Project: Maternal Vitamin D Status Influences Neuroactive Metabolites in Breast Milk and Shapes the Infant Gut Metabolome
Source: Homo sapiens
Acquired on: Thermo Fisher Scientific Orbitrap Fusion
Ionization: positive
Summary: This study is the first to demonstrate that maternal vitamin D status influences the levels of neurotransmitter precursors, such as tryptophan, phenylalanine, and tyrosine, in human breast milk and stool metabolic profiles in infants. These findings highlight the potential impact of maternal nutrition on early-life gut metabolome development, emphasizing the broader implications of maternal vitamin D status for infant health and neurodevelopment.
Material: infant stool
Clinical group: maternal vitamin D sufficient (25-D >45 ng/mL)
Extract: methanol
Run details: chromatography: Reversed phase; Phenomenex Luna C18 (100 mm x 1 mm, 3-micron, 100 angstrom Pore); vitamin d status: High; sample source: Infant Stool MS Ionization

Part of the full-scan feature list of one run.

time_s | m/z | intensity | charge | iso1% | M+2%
7 | 372.304 | 1.9e4 | - | - | -
8 | 371.301 | 7.4e4 | - | - | -
9 | 371.262 | 1.6e4 | - | - | -
16 | 371.265 | 1.7e4 | - | - | -
16 | 372.304 | 1.6e4 | - | - | -
22 | 372.304 | 1.6e4 | - | - | -
24 | 371.329 | 7.0e4 | - | - | -
28 | 372.304 | 2.0e4 | - | - | -
28 | 129.055 | 1.3e5 | - | - | -
29 | 371.329 | 6.5e4 | - | - | -
31 | 371.366 | 1.5e4 | - | - | -
31 | 372.304 | 1.8e4 | - | - | -
36 | 371.301 | 7.5e4 | - | - | -
39 | 371.341 | 2.1e4 | - | - | -
40 | 371.300 | 6.9e4 | 1 | 26 | -
42 | 371.265 | 1.8e4 | - | - | -
45 | 371.329 | 7.0e4 | - | - | -
50 | 371.301 | 7.1e4 | 1 | 27 | -
53 | 372.304 | 1.5e4 | - | - | -
60 | 372.304 | 1.8e4 | - | - | -
64 | 100.510 | 2.4e4 | - | - | -
64 | 116.972 | 7.6e4 | - | - | -
64 | 161.970 | 5.5e4 | - | - | -
65 | 139.988 | 9.7e4 | 1 | 6 | 40
65 | 143.959 | 3.5e4 | - | - | -
65 | 140.996 | 3.0e4 | - | - | -
65 | 111.020 | 2.0e4 | - | - | -
65 | 118.967 | 2.9e4 | - | - | -
65 | 145.954 | 1.5e4 | - | - | -
66 | 115.964 | 1.1e5 | - | - | -
66 | 117.960 | 4.4e4 | - | - | -
66 | 163.965 | 2.3e4 | - | - | -
66 | 156.991 | 2.3e4 | - | - | -
66 | 133.975 | 1.7e4 | - | - | -
69 | 371.301 | 7.3e4 | 1 | 24 | -
72 | 371.329 | 6.4e4 | - | - | -
75 | 136.953 | 2.1e4 | - | - | -
76 | 371.301 | 5.7e4 | 1 | 25 | -
78 | 124.041 | 8.5e4 | - | - | -
78 | 173.030 | 1.5e4 | - | - | -
79 | 249.926 | 1.5e4 | - | - | -
80 | 238.173 | 6.1e4 | 2 | 32 | -
80 | 255.939 | 5.9e4 | 1 | 14 | 13
80 | 439.290 | 5.3e4 | 1 | 33 | -
80 | 322.186 | 5.2e4 | 1 | 14 | -
80 | 169.046 | 3.9e4 | - | - | -
80 | 272.942 | 3.5e4 | - | - | -
81 | 161.030 | 3.7e4 | - | - | -
81 | 148.027 | 2.4e4 | - | - | -
81 | 124.041 | 1.2e5 | 1 | 7 | -
81 | 118.035 | 1.0e5 | - | - | -
81 | 195.025 | 4.8e4 | 1 | 13 | -
81 | 225.987 | 4.5e4 | - | - | -
81 | 134.996 | 3.8e4 | - | - | -
81 | 172.009 | 3.1e4 | - | - | -
81 | 182.110 | 1.8e4 | - | - | -
81 | 202.971 | 1.6e4 | - | - | -
81 | 232.923 | 1.6e4 | - | - | -
81 | 218.984 | 1.1e5 | 1 | 25 | 30
81 | 101.025 | 9.8e4 | - | - | -
81 | 174.025 | 5.7e4 | - | - | -
81 | 210.061 | 2.5e4 | - | - | -
81 | 115.012 | 2.5e4 | - | - | -
81 | 114.988 | 2.0e4 | - | - | -
81 | 120.033 | 1.8e4 | - | - | -
82 | 143.997 | 1.2e5 | - | - | -
82 | 265.016 | 8.9e4 | 1 | 26 | 31
82 | 167.013 | 7.4e4 | - | - | -
82 | 200.973 | 5.9e4 | - | - | -
82 | 157.015 | 3.9e4 | - | - | -
82 | 153.949 | 2.3e4 | - | - | -
82 | 120.981 | 2.2e4 | - | - | -
83 | 141.051 | 9.1e4 | 1 | 15 | -
83 | 102.970 | 6.7e4 | - | - | -
83 | 123.014 | 3.6e4 | - | - | -
83 | 133.999 | 3.1e4 | - | - | -
83 | 263.933 | 2.3e4 | - | - | -
83 | 190.979 | 1.9e4 | - | - | -
83 | 337.969 | 1.6e4 | - | - | -
83 | 142.097 | 5.3e4 | - | - | -
83 | 371.327 | 4.8e4 | - | - | -
83 | 111.012 | 3.3e4 | - | - | -
83 | 128.022 | 1.9e4 | - | - | -
83 | 167.963 | 1.7e4 | - | - | -
83 | 265.930 | 1.6e4 | - | - | -
83 | 119.036 | 1.5e4 | - | - | -
84 | 371.300 | 4.9e4 | - | - | -
84 | 157.170 | 3.4e4 | - | - | -
84 | 171.992 | 2.7e4 | - | - | -
84 | 201.974 | 1.7e4 | - | - | -
84 | 286.958 | 1.7e4 | - | - | -
85 | 149.953 | 5.7e4 | - | - | -
85 | 151.950 | 3.3e4 | - | - | -
85 | 239.967 | 5.6e4 | 1 | 13 | 18
85 | 216.951 | 3.9e4 | - | - | -
85 | 133.097 | 3.0e4 | - | - | -
85 | 257.977 | 1.7e4 | - | - | -
86 | 148.116 | 3.2e4 | - | - | -
87 | 265.112 | 1.8e4 | - | - | -
88 | 418.872 | 2.5e4 | - | - | -
